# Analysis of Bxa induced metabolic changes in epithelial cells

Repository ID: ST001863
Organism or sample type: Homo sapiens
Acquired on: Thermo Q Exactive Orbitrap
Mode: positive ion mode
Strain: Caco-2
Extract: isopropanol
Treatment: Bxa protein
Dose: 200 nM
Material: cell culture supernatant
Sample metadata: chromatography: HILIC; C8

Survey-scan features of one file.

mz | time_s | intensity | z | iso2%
368.164 | 283 | 4.7e4 | 1 | -
482.294 | 283 | 2.6e4 | 1 | -
203.053 | 284 | 9.3e4 | - | -
500.305 | 284 | 5.4e4 | 1 | -
354.945 | 284 | 2.4e4 | - | -
356.942 | 284 | 2.3e4 | - | -
210.097 | 284 | 1.9e4 | - | -
399.128 | 284 | 3.3e4 | 1 | -
102.128 | 285 | 1.5e5 | 1 | -
74.096 | 285 | 8.3e4 | - | -
233.063 | 285 | 5.9e4 | - | -
256.176 | 285 | 3.9e4 | - | -
702.537 | 285 | 3.8e4 | 1 | 16
746.563 | 285 | 3.5e4 | - | -
644.495 | 285 | 3.2e4 | - | -
688.521 | 285 | 3.6e4 | 1 | 14
263.074 | 285 | 1.9e4 | - | -
531.165 | 285 | 1.7e4 | - | -
196.170 | 286 | 1.8e5 | - | -
290.123 | 286 | 6.0e4 | - | -
211.108 | 287 | 4.7e4 | 1 | -
163.133 | 287 | 8.8e4 | - | -
130.050 | 287 | 2.8e4 | - | -
214.083 | 287 | 1.9e4 | - | -
378.161 | 288 | 3.7e4 | 1 | -
732.547 | 288 | 2.9e4 | - | -
199.101 | 288 | 7.4e4 | - | -
321.999 | 289 | 1.8e4 | - | -
215.089 | 289 | 1.8e4 | - | -
85.028 | 289 | 5.5e4 | - | -
216.085 | 290 | 1.3e5 | - | -
283.104 | 290 | 4.9e4 | 1 | -
145.050 | 290 | 9.5e4 | - | -
212.074 | 290 | 4.1e4 | - | -
151.061 | 290 | 9.8e4 | - | -
440.149 | 290 | 5.8e4 | - | -
162.076 | 291 | 4.3e4 | - | -
163.133 | 291 | 8.8e4 | - | -
89.507 | 291 | 7.5e4 | - | -
214.096 | 292 | 2.1e4 | - | -
